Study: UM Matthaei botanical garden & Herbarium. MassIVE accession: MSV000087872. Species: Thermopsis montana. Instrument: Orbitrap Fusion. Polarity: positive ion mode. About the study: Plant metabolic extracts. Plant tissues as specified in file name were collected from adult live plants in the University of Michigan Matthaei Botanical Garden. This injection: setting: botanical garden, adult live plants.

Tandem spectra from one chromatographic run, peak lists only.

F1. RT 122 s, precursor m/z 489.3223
245.165;1000 256.105;167 336.084;28 336.049;22

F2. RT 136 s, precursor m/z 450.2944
246.168;1000 245.165;783 205.133;402 126.055;318 206.137;299 85.029;35 145.050;33 108.045;24 288.108;20

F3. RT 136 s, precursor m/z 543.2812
353.170;1000 299.137;734 335.160;511 191.118;286 317.150;272 283.142;117 221.129;37 335.119;27

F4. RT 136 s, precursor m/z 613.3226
261.160;1000 353.170;257 335.160;128 317.149;86 191.117;43 126.055;41 98.097;31 423.214;31 299.139;30 287.055;23 166.895;21

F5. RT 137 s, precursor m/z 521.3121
303.170;1000 277.154;638 245.165;553 303.066;511 321.074;309 261.159;196 243.149;88 303.097;82 217.133;62 503.224;57 136.865;51 144.139;50 413.497;49 209.261;46 284.339;44 56.052;39

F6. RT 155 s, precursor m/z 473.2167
255.110;1000 241.095;414 336.029;49

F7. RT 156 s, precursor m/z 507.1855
289.079;1000 256.081;189 241.095;102 272.077;41 336.041;31 336.003;23

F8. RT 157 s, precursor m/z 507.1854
289.079;1000 256.082;198 241.094;101 335.995;31 272.076;29 336.034;22

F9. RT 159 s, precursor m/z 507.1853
289.079;1000 256.082;200 241.095;138 336.003;88 336.064;34 335.965;29 363.110;27 128.164;26

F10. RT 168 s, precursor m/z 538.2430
241.095;1000 320.137;377 213.100;189 335.960;46 242.098;40 336.000;28

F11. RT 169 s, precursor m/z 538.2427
241.095;1000 320.137;356 213.100;169

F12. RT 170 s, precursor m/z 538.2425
241.094;1000 320.137;408 213.100;189

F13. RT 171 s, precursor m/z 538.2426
241.095;1000 320.137;389 213.100;177 389.950;42 287.306;36 308.738;35 270.895;31

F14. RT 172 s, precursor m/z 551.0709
313.023;1000 295.013;528 331.033;298 193.017;228 251.023;216 417.050;206 211.028;200 255.018;183 269.033;157 335.988;153 399.040;152 413.055;123 335.949;99 309.027;92 475.053;90 208.997;80 329.070;70 551.075;67

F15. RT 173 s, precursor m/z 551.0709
313.023;1000 295.012;497 193.017;229 211.027;220 331.032;201 417.050;190 269.034;173 251.022;146 399.039;135 255.018;115 335.983;99 309.028;88 475.054;86 413.053;81 371.028;80 208.997;66 150.992;53 267.018;49

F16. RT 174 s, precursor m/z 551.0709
313.023;1000 295.012;572 331.033;249 211.027;229 193.017;209 269.033;202 371.028;167 417.048;167 251.022;149 399.039;148 255.017;147 413.055;85 475.052;84 357.065;62 309.028;57 208.997;52 339.054;46 551.066;44

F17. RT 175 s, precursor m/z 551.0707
313.023;1000 295.012;595 193.017;227 331.033;214 211.028;204 269.033;203 417.049;203 251.023;155 399.040;135 413.053;119 255.017;117 371.028;116 475.056;105 208.997;71 357.064;57 150.991;55 309.028;54 237.007;48

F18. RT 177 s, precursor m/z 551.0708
313.023;1000 295.013;564 193.017;251 417.048;247 269.033;212 211.028;191 331.033;181 399.037;176 255.018;150 251.022;134 371.029;121 413.056;109 475.055;100 335.932;93 208.996;68 551.072;67 335.890;62 357.063;57

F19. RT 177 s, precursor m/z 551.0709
313.023;1000 295.013;579 331.033;305 211.028;218 417.050;215 399.039;199 269.033;169 193.017;166 251.023;154 371.028;130 475.055;106 413.055;102 255.016;99 208.997;84 312.989;77 336.039;63 237.007;56 150.992;55

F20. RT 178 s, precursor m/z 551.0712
313.023;1000 295.013;639 331.033;224 251.023;223 269.034;214 417.049;208 211.028;196 193.017;186 399.039;170 255.018;152 413.056;146 371.027;126 357.065;78 187.810;77 475.056;77 285.032;71 241.093;71 229.166;70

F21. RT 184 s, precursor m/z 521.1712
303.065;1000 321.076;688 521.171;174 303.096;128 241.095;75 503.146;53 283.060;46 443.124;40 259.105;20

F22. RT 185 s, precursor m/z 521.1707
303.065;1000 321.076;700 521.170;191 303.095;78 241.095;52 503.144;32 283.060;26 443.122;22

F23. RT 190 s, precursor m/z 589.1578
389.063;1000 295.077;504 371.053;419 589.158;383 277.066;208 241.095;127 495.173;63 371.006;25 313.086;21

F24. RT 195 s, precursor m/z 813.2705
271.060;1000 219.113;218 433.113;139 595.166;27

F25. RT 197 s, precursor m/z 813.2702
271.060;1000 433.113;323 219.113;232 595.166;33

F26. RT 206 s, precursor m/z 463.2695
463.272;1000 301.070;820 273.159;114 273.123;71 445.260;67 191.118;57

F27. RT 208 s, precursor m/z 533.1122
191.118;1000 271.060;804 181.049;182 371.158;104 203.118;98 471.060;75 272.063;51 381.073;46 441.050;46 513.072;40 158.997;34 423.037;31 255.110;29 531.081;27

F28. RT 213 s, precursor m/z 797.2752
191.118;1000 367.081;926 677.234;754 557.191;709 487.124;554 469.114;375 349.071;256 433.092;244 451.103;226 203.118;224 391.081;194 337.071;139 553.132;90 623.202;86 325.069;82 421.090;77 515.179;77 659.216;76

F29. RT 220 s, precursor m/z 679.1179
471.059;1000 633.113;940 345.028;636 489.071;389 651.129;276 363.040;219 669.134;190 507.079;123 381.070;122 237.028;110 387.037;106 271.059;90 525.091;81 309.007;79 446.159;70 470.793;66 382.684;64 447.959;58

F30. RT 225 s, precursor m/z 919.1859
471.090;1000 309.037;915 271.060;159 163.039;65 287.055;64 336.063;48 746.214;46 213.037;34 431.898;30 704.874;30 82.913;30 160.152;26 153.856;25
